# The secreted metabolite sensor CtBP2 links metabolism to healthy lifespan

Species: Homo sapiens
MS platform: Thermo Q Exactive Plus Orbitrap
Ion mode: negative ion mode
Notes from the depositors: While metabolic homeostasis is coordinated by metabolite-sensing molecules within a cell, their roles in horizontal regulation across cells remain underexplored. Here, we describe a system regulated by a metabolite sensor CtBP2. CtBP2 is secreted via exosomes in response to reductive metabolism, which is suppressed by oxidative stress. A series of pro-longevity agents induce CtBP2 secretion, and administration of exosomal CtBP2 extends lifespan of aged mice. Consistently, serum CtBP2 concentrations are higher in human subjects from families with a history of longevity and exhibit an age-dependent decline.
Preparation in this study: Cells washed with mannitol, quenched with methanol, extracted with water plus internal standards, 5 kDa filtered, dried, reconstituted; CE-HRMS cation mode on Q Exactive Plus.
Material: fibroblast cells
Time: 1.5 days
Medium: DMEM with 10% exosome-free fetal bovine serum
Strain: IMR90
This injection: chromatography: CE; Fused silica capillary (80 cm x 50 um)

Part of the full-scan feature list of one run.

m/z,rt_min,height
112.040,12.51,2.5e4
385.971,12.52,1.1e4
467.953,12.52,7.8e3
272.000,12.53,3.6e4
96.967,12.53,8.1e3
96.960,12.53,7.7e3
565.930,12.54,4.9e3
108.996,12.56,3.9e4
181.071,12.56,3.6e4
98.974,12.56,8.7e3
75.561,12.57,1.9e4
297.153,12.57,5.4e3
176.936,12.58,4.4e4
96.968,12.58,6.7e3
303.083,12.63,5.0e3
241.012,12.64,5.9e3
158.925,12.64,1.3e4
181.071,12.70,3.8e4
108.996,12.70,3.3e4
76.970,12.70,2.0e4
73.029,12.70,1.3e4
207.012,12.72,4.9e3
98.974,12.74,8.9e3
176.936,12.76,4.4e4
75.561,12.76,1.8e4
80.963,12.76,5.6e3
96.968,12.79,7.2e3
175.036,12.80,6.7e3
166.066,12.81,5.1e3
505.978,12.82,4.1e4
252.485,12.83,2.9e4
94.980,12.83,4.9e4
506.982,12.84,5.2e3
174.947,12.85,4.7e4
75.561,12.85,1.8e4
555.994,12.87,5.1e3
94.980,12.88,4.8e4
161.045,12.89,3.1e4
259.022,12.90,6.8e3
76.970,12.93,1.9e4
